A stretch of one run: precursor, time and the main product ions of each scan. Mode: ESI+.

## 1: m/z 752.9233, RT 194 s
215.140|999 / 216.143|120 / 226.119|172 / 229.155|193 / 316.187|143 / 340.162|297 / 344.181|120 / 453.246|308 / 540.277|117 / 635.351|149 / 636.340|112 / 638.352|232 / 653.363|416 / 654.364|161

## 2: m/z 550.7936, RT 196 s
70.067|95 / 136.076|206 / 155.082|133 / 183.150|132 / 213.088|134 / 217.134|119 / 230.114|999 / 231.117|116 / 235.145|162 / 245.129|103 / 252.135|108 / 263.139|102 / 337.224|341 / 365.219|250

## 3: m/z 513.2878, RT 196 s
70.067|118 / 120.081|131 / 171.150|284 / 195.113|76 / 199.145|87 / 217.134|120 / 245.115|999 / 246.118|123 / 342.182|287 / 358.213|92 / 427.271|132 / 455.266|320 / 456.268|91 / 472.292|151

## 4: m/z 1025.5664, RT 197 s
245.115|60 / 342.181|88 / 373.172|49 / 455.266|119 / 583.324|347 / 584.326|121 / 653.401|85 / 781.461|401 / 782.463|186 / 783.467|51 / 827.429|999 / 828.433|471 / 829.435|120 / 1025.567|466

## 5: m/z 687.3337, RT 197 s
70.067|115 / 212.103|166 / 215.138|138 / 217.083|201 / 229.156|999 / 230.114|101 / 230.156|130 / 244.129|150 / 282.087|134 / 385.246|105 / 440.251|246 / 534.220|174 / 587.817|159 / 685.365|128

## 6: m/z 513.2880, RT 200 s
70.067|142 / 120.081|158 / 171.150|299 / 199.144|106 / 217.134|119 / 245.115|999 / 246.117|133 / 342.182|263 / 343.185|76 / 358.213|85 / 427.271|114 / 455.265|300 / 456.269|94 / 472.293|163

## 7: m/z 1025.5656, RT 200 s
245.117|65 / 342.183|110 / 373.173|58 / 455.266|115 / 583.324|349 / 584.328|139 / 653.401|65 / 682.390|79 / 781.461|377 / 782.461|163 / 827.429|999 / 828.432|427 / 829.437|119 / 1025.566|411

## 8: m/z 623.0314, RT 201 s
229.153|49 / 289.943|44 / 331.954|89 / 351.959|47 / 393.971|136 / 413.977|111 / 415.973|70 / 455.987|132 / 475.992|159 / 477.990|262 / 540.005|815 / 541.008|86 / 558.016|247 / 623.031|999

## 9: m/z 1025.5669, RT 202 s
244.129|72 / 245.120|66 / 342.178|78 / 455.267|98 / 583.326|401 / 584.326|164 / 653.398|79 / 781.460|370 / 782.461|201 / 783.473|58 / 827.429|999 / 828.432|489 / 829.434|174 / 1025.567|512

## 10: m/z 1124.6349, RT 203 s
342.181|76 / 344.183|94 / 455.266|110 / 472.241|93 / 583.324|380 / 584.327|126 / 653.402|83 / 781.461|510 / 782.464|226 / 783.467|56 / 926.498|999 / 927.501|517 / 928.504|150 / 1124.635|693

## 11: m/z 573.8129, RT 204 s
70.067|177 / 72.082|70 / 171.150|440 / 199.145|189 / 217.134|62 / 227.104|78 / 344.183|94 / 425.211|105 / 426.218|278 / 426.720|136 / 455.264|75 / 474.745|999 / 475.246|575 / 475.747|167

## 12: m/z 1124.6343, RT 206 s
342.182|108 / 344.182|100 / 455.265|141 / 472.239|107 / 583.324|420 / 584.326|154 / 653.402|93 / 682.394|71 / 781.461|477 / 782.464|218 / 926.498|999 / 927.501|517 / 928.504|154 / 1124.635|478

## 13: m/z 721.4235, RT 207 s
70.067|72 / 183.150|203 / 211.145|111 / 229.155|999 / 230.159|114 / 265.131|52 / 283.141|59 / 320.162|264 / 362.182|56 / 380.192|75 / 433.245|59 / 439.292|180 / 465.282|62 / 493.278|76

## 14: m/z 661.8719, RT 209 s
70.066|80 / 229.154|112 / 230.113|67 / 244.129|71 / 245.115|999 / 246.115|96 / 298.176|78 / 342.183|106 / 397.246|196 / 455.265|121 / 496.314|160 / 497.316|68 / 583.325|175 / 584.326|86

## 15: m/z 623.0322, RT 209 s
229.156|49 / 289.943|56 / 331.956|96 / 351.961|68 / 393.971|152 / 413.978|106 / 415.974|106 / 455.987|140 / 475.995|150 / 477.990|296 / 540.006|762 / 541.006|91 / 558.016|275 / 623.033|999

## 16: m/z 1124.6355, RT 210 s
342.179|112 / 344.180|92 / 455.269|140 / 583.325|376 / 584.324|170 / 653.404|109 / 682.394|82 / 781.459|422 / 782.465|182 / 783.466|76 / 926.498|999 / 927.501|498 / 928.507|173 / 1124.633|481

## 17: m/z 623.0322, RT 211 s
229.156|105 / 289.944|46 / 331.953|89 / 351.959|66 / 393.970|136 / 413.977|123 / 415.974|110 / 455.987|153 / 475.993|154 / 477.989|304 / 540.006|880 / 541.009|73 / 558.016|240 / 623.031|999

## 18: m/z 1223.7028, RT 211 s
342.183|155 / 455.263|146 / 472.245|111 / 583.324|484 / 584.330|208 / 752.469|269 / 753.469|103 / 880.527|556 / 881.533|229 / 926.496|999 / 927.501|523 / 928.503|141 / 1025.562|112 / 1223.702|560

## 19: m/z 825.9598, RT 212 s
227.104|251 / 230.115|181 / 244.129|190 / 296.198|217 / 331.161|166 / 344.182|999 / 345.185|159 / 395.265|123 / 583.323|434 / 626.350|210 / 707.409|251 / 708.408|111 / 725.419|528 / 726.421|251

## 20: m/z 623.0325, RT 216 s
331.952|103 / 351.960|61 / 373.965|46 / 393.971|168 / 413.977|121 / 415.972|92 / 455.987|149 / 457.982|62 / 475.994|190 / 477.990|338 / 540.006|868 / 541.011|91 / 558.016|274 / 623.032|999

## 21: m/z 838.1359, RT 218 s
226.120|68 / 245.114|999 / 246.118|111 / 314.187|69 / 340.162|113 / 342.182|107 / 453.249|111 / 455.267|164 / 583.326|349 / 584.327|88 / 653.363|153 / 654.366|72 / 827.421|160 / 828.433|82

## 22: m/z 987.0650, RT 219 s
230.117|66 / 244.130|67 / 245.114|999 / 246.118|93 / 342.180|113 / 355.162|112 / 373.174|68 / 455.265|96 / 472.293|62 / 583.324|303 / 584.327|103 / 827.432|257 / 828.443|148 / 926.511|57

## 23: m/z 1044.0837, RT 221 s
245.115|999 / 255.114|145 / 283.111|143 / 326.204|117 / 344.179|204 / 455.265|134 / 456.268|107 / 583.326|242 / 584.334|102 / 827.427|433 / 828.429|242 / 926.513|103 / 927.504|103 / 1032.610|93

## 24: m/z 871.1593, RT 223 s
227.104|238 / 296.197|118 / 340.163|175 / 342.180|144 / 344.182|999 / 345.185|202 / 453.247|160 / 454.238|125 / 583.324|540 / 584.329|185 / 635.356|115 / 638.349|129 / 653.362|366 / 654.370|160

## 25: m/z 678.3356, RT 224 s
70.067|63 / 116.072|205 / 183.150|630 / 184.154|86 / 211.145|524 / 212.148|94 / 229.156|102 / 258.062|245 / 325.140|999 / 326.143|175 / 326.208|260 / 353.137|536 / 354.139|101 / 450.190|125

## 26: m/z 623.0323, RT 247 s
289.944|61 / 331.955|102 / 351.960|78 / 393.970|164 / 413.977|109 / 415.973|129 / 455.989|140 / 457.982|53 / 475.993|167 / 477.988|330 / 540.006|811 / 541.009|83 / 558.016|252 / 623.033|999

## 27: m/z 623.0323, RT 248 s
289.945|58 / 331.952|86 / 351.961|84 / 393.972|151 / 413.978|99 / 415.973|103 / 455.986|146 / 457.984|50 / 475.995|186 / 477.990|298 / 540.007|801 / 541.009|86 / 558.017|247 / 623.033|999

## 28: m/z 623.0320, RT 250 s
331.953|85 / 351.960|71 / 393.970|186 / 413.976|129 / 415.973|113 / 455.988|155 / 457.982|60 / 475.993|183 / 477.989|350 / 478.991|44 / 540.006|865 / 541.011|92 / 558.015|286 / 623.032|999

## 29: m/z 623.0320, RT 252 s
289.943|54 / 331.954|79 / 333.950|39 / 351.960|58 / 393.970|171 / 413.976|116 / 415.973|83 / 455.988|154 / 475.993|175 / 477.990|270 / 540.007|786 / 541.009|86 / 558.016|229 / 623.032|999

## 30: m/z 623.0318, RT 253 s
289.942|52 / 331.954|87 / 351.961|70 / 393.970|164 / 413.978|99 / 415.973|131 / 455.986|154 / 457.983|45 / 475.994|183 / 477.989|334 / 540.006|838 / 541.008|103 / 558.016|282 / 623.032|999

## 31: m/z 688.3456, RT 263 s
70.067|80 / 183.150|471 / 184.154|73 / 211.144|709 / 212.148|51 / 229.151|56 / 268.072|272 / 326.209|274 / 335.151|999 / 336.152|288 / 363.146|845 / 364.149|232 / 460.196|269 / 461.200|64

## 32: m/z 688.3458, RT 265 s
116.070|164 / 183.150|520 / 184.152|66 / 211.145|416 / 229.154|109 / 250.065|83 / 268.073|344 / 326.209|175 / 327.211|53 / 335.149|999 / 336.154|141 / 363.147|589 / 364.150|127 / 460.198|103

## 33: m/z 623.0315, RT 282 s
289.945|52 / 331.954|83 / 351.960|76 / 393.971|179 / 413.976|101 / 415.972|103 / 455.987|125 / 457.980|58 / 475.994|181 / 477.989|325 / 540.006|807 / 541.010|86 / 558.017|301 / 623.031|999

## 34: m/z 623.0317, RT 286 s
289.944|72 / 331.955|73 / 351.961|69 / 393.971|197 / 413.980|101 / 415.971|124 / 455.988|171 / 457.983|52 / 475.996|173 / 477.989|322 / 540.006|870 / 541.008|104 / 558.017|260 / 623.032|999

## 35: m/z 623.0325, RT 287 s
289.944|62 / 331.953|84 / 351.960|67 / 393.970|164 / 413.977|117 / 415.971|114 / 455.987|146 / 475.994|172 / 477.989|323 / 478.989|46 / 540.006|850 / 541.009|87 / 558.017|276 / 623.032|999

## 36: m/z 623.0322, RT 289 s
289.942|61 / 331.954|80 / 351.960|67 / 393.970|144 / 413.977|111 / 415.971|98 / 455.987|150 / 457.983|44 / 475.993|166 / 477.990|278 / 540.007|746 / 541.010|95 / 558.016|244 / 623.032|999

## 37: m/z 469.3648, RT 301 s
142.088|107 / 241.155|112 / 310.275|999 / 311.278|197 / 469.366|167

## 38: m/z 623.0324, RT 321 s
289.943|56 / 331.957|77 / 351.960|67 / 393.970|197 / 413.978|101 / 415.974|87 / 455.987|163 / 457.987|77 / 475.993|197 / 477.989|342 / 540.007|932 / 541.007|96 / 558.018|287 / 623.032|999

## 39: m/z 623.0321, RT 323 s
289.943|59 / 331.954|113 / 351.960|54 / 393.970|174 / 413.977|116 / 415.972|100 / 455.987|159 / 457.986|51 / 475.993|206 / 477.990|309 / 540.005|826 / 541.009|103 / 558.016|243 / 623.032|999

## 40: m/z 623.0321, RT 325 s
289.943|57 / 331.954|97 / 351.960|76 / 393.970|168 / 413.976|106 / 415.973|118 / 455.987|161 / 457.984|50 / 475.995|166 / 477.990|342 / 540.006|860 / 541.008|116 / 558.016|289 / 623.033|999

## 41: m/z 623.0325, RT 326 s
269.938|44 / 331.954|90 / 351.961|63 / 393.972|206 / 413.977|109 / 415.972|115 / 455.987|153 / 457.984|58 / 475.993|184 / 477.990|341 / 540.006|863 / 541.006|123 / 558.016|285 / 623.032|999

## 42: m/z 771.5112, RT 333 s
176.990|40 / 195.004|999 / 265.258|33 / 577.522|131 / 578.517|36 / 599.499|61 / 600.506|35 / 603.534|95 / 771.515|221

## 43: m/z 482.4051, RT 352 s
133.086|502 / 223.065|974 / 224.065|419 / 225.043|736 / 226.045|250 / 227.040|121 / 281.053|130 / 283.177|130 / 285.009|132 / 297.083|143 / 299.062|999 / 300.066|388 / 301.060|230 / 355.070|133

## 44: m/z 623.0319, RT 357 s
289.943|52 / 331.954|73 / 351.961|77 / 393.972|157 / 413.977|94 / 415.973|95 / 455.988|133 / 457.985|59 / 475.994|181 / 477.988|317 / 540.005|734 / 541.010|75 / 558.016|253 / 623.032|999

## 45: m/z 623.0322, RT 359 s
289.943|55 / 331.954|102 / 351.960|79 / 393.971|162 / 413.978|121 / 415.973|98 / 455.988|131 / 457.983|56 / 475.993|172 / 477.990|323 / 540.006|883 / 541.007|97 / 558.016|281 / 623.031|999

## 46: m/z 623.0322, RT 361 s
331.954|88 / 351.960|82 / 393.972|169 / 413.978|121 / 415.976|118 / 455.989|167 / 475.995|201 / 477.990|341 / 478.987|48 / 540.007|904 / 541.009|91 / 558.017|299 / 559.017|36 / 623.032|999

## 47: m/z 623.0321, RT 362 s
289.943|51 / 331.955|87 / 351.960|57 / 373.966|41 / 393.971|175 / 413.976|106 / 415.972|114 / 455.988|161 / 475.993|187 / 477.990|299 / 540.006|791 / 541.008|110 / 558.017|276 / 623.033|999

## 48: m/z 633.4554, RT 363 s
633.167|335 / 633.398|25 / 633.454|999

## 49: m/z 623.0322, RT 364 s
289.943|51 / 331.953|87 / 351.959|46 / 353.955|38 / 393.971|153 / 413.978|83 / 415.974|113 / 455.988|127 / 475.994|159 / 477.989|288 / 540.006|774 / 541.007|80 / 558.016|247 / 623.032|999

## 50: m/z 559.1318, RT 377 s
223.065|110 / 224.064|32 / 225.060|67 / 226.043|25 / 285.011|28 / 287.008|44 / 299.061|75 / 301.060|78 / 302.059|32 / 355.068|42 / 356.075|33 / 357.069|134 / 358.067|31 / 559.131|999

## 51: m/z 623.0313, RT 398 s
125.992|48 / 289.944|63 / 331.954|84 / 351.960|53 / 393.972|203 / 413.978|108 / 415.972|113 / 455.986|145 / 475.993|191 / 477.990|319 / 540.006|834 / 541.007|98 / 558.016|259 / 623.032|999

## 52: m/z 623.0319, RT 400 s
289.944|51 / 331.954|94 / 351.961|68 / 393.971|181 / 413.978|109 / 415.974|120 / 455.987|133 / 475.993|165 / 477.990|323 / 478.990|50 / 540.006|777 / 541.009|104 / 558.015|281 / 623.032|999

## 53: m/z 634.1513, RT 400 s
73.049|89 / 225.062|125 / 286.013|106 / 301.067|95 / 302.059|116 / 356.071|96 / 357.070|235 / 358.065|140 / 361.026|121 / 634.151|999

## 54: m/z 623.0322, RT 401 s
289.945|57 / 331.953|99 / 351.961|61 / 393.970|163 / 413.976|105 / 415.974|123 / 455.987|169 / 475.993|172 / 477.989|288 / 478.991|45 / 540.006|839 / 541.005|104 / 558.015|286 / 623.032|999

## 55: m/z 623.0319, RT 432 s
289.944|47 / 331.953|92 / 351.960|61 / 393.969|183 / 413.976|122 / 415.973|104 / 455.988|150 / 457.983|40 / 475.994|183 / 477.989|313 / 540.006|761 / 541.010|79 / 558.017|252 / 623.031|999

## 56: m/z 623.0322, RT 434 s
289.945|46 / 331.953|105 / 351.960|63 / 393.970|169 / 413.977|98 / 415.973|115 / 455.988|139 / 457.986|45 / 475.994|177 / 477.989|311 / 540.006|829 / 541.010|104 / 558.016|261 / 623.032|999

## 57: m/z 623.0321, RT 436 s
289.942|51 / 331.953|82 / 351.961|80 / 393.969|179 / 413.977|144 / 415.972|113 / 455.987|190 / 475.995|202 / 477.989|331 / 478.989|47 / 540.005|792 / 541.008|125 / 558.017|287 / 623.032|999

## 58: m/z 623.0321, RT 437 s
289.944|60 / 331.954|87 / 351.961|77 / 393.970|178 / 413.975|123 / 415.972|118 / 455.989|146 / 457.985|52 / 475.993|201 / 477.990|313 / 540.006|790 / 541.007|93 / 558.016|289 / 623.033|999

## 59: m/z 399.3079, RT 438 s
340.360|150 / 341.360|56 / 399.310|999

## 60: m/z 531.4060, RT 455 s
85.104|108 / 105.001|999 / 123.014|90 / 345.208|177

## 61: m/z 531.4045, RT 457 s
105.001|999 / 529.356|503

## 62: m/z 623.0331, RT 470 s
289.945|55 / 331.953|106 / 351.959|59 / 353.957|70 / 393.972|183 / 413.977|123 / 415.971|106 / 455.988|149 / 475.993|177 / 477.989|306 / 540.006|806 / 541.012|124 / 558.017|277 / 623.032|999

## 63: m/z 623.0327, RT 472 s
291.937|50 / 331.955|83 / 351.960|52 / 393.970|153 / 413.978|108 / 415.971|115 / 455.989|148 / 457.978|61 / 475.995|175 / 477.990|311 / 540.006|774 / 541.006|91 / 558.016|224 / 623.032|999

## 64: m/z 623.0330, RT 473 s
329.955|52 / 331.954|124 / 351.960|85 / 393.970|171 / 413.979|159 / 415.973|122 / 455.986|157 / 457.977|57 / 475.992|192 / 477.990|267 / 540.006|939 / 541.009|96 / 558.018|326 / 623.033|999

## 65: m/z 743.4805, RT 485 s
195.003|999 / 435.283|49 / 549.481|111 / 571.460|49 / 743.479|217

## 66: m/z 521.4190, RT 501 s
353.233|45 / 518.373|55 / 519.371|51 / 521.420|999

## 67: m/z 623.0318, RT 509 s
287.951|80 / 331.956|99 / 393.970|99 / 413.976|104 / 455.984|155 / 457.982|62 / 475.991|188 / 477.991|184 / 478.979|83 / 540.008|999 / 541.006|173 / 558.017|267 / 620.431|71 / 623.030|997

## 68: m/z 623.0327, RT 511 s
371.970|105 / 393.980|169 / 413.976|109 / 415.975|67 / 455.992|70 / 475.993|115 / 477.991|320 / 540.005|791 / 541.010|114 / 558.016|289 / 559.018|70 / 620.441|85 / 621.440|70 / 623.033|999

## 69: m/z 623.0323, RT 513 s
289.942|95 / 311.952|67 / 331.950|53 / 333.948|74 / 393.968|165 / 415.969|106 / 455.985|142 / 475.981|113 / 477.991|292 / 540.003|796 / 541.013|98 / 558.019|181 / 621.421|112 / 623.030|999

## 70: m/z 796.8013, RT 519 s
195.003|148 / 244.163|77 / 380.248|98 / 409.271|89 / 447.294|88 / 454.972|95 / 493.329|91 / 583.893|79 / 590.406|96 / 641.445|86 / 728.493|76 / 793.496|301 / 794.501|220 / 796.800|999

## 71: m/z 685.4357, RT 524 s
197.074|14 / 685.435|999

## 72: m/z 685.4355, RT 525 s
685.436|999

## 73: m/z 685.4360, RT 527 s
685.436|999

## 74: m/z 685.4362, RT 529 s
683.442|7 / 685.436|999

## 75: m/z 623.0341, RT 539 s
183.954|73 / 289.946|95 / 393.970|111 / 413.979|87 / 415.969|115 / 455.990|141 / 475.998|150 / 477.986|204 / 540.007|716 / 558.026|231 / 619.441|77 / 620.438|103 / 621.445|68 / 623.031|999

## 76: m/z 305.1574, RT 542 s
212.240|48 / 303.141|102 / 305.158|999

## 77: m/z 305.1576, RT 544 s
303.143|198 / 305.158|999

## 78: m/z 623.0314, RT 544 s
331.953|122 / 351.954|80 / 393.972|199 / 413.976|229 / 415.977|126 / 455.986|188 / 475.994|243 / 477.987|226 / 478.982|65 / 540.005|962 / 541.014|76 / 558.016|372 / 621.414|80 / 623.030|999

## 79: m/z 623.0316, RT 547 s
289.941|85 / 331.955|108 / 351.965|85 / 393.969|161 / 395.962|87 / 413.976|134 / 415.971|95 / 455.989|203 / 475.994|198 / 477.992|294 / 540.005|857 / 541.011|95 / 558.017|259 / 623.033|999

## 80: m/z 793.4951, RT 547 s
195.004|140 / 198.975|541 / 216.984|100 / 226.953|124 / 377.254|76 / 416.276|104 / 435.287|78 / 438.290|85 / 474.315|85 / 551.034|77 / 670.960|79 / 758.024|88 / 791.477|164 / 793.497|999

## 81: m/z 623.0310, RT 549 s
289.940|79 / 331.954|81 / 351.961|80 / 393.970|197 / 413.975|129 / 415.971|123 / 455.988|189 / 475.992|194 / 477.989|335 / 540.006|904 / 541.014|113 / 558.019|219 / 620.438|77 / 623.031|999

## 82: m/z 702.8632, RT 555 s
90.976|68 / 158.965|271 / 226.952|999 / 294.938|61 / 362.926|127 / 430.912|70

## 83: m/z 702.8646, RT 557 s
90.975|46 / 158.965|122 / 184.076|32 / 226.952|999 / 227.957|75 / 294.938|70 / 362.928|182 / 430.908|74 / 563.510|122

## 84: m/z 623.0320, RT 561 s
289.944|59 / 331.954|94 / 351.960|65 / 393.970|143 / 413.975|99 / 415.972|101 / 455.988|133 / 457.986|55 / 475.994|202 / 477.989|290 / 540.006|795 / 541.008|95 / 558.017|260 / 623.033|999

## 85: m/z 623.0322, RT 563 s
289.945|55 / 331.955|101 / 351.961|57 / 393.971|175 / 413.977|111 / 415.974|108 / 455.989|149 / 457.982|40 / 475.994|184 / 477.990|311 / 540.006|803 / 541.012|110 / 558.017|276 / 623.033|999

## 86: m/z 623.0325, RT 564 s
331.954|104 / 351.960|56 / 393.970|166 / 413.975|114 / 415.972|105 / 455.987|158 / 457.983|49 / 475.994|186 / 477.990|283 / 540.006|841 / 541.008|98 / 558.017|265 / 559.020|43 / 623.033|999

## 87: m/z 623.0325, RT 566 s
289.943|56 / 331.954|89 / 351.962|69 / 393.970|164 / 413.977|115 / 415.975|79 / 455.987|149 / 457.982|50 / 475.993|174 / 477.989|311 / 540.006|841 / 541.010|97 / 558.016|272 / 623.032|999

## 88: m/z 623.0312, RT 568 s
289.941|55 / 331.954|105 / 351.960|66 / 393.972|173 / 413.976|120 / 415.974|119 / 455.987|143 / 457.982|54 / 475.993|196 / 477.990|340 / 540.006|875 / 541.008|101 / 558.016|263 / 623.032|999

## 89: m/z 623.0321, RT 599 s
331.954|103 / 351.960|70 / 393.971|155 / 413.977|134 / 415.972|109 / 455.987|146 / 457.983|55 / 475.993|183 / 477.989|289 / 478.990|45 / 540.006|816 / 541.008|110 / 558.017|276 / 623.032|999

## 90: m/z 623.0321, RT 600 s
289.944|58 / 331.953|107 / 351.961|71 / 393.971|199 / 413.977|122 / 415.973|133 / 455.987|147 / 457.983|57 / 475.992|201 / 477.989|309 / 540.006|880 / 541.009|105 / 558.017|317 / 623.032|999

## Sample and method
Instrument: impact HD
Sample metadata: extract: methanol-water (4:1); medium: LB; run type: medium control
Project: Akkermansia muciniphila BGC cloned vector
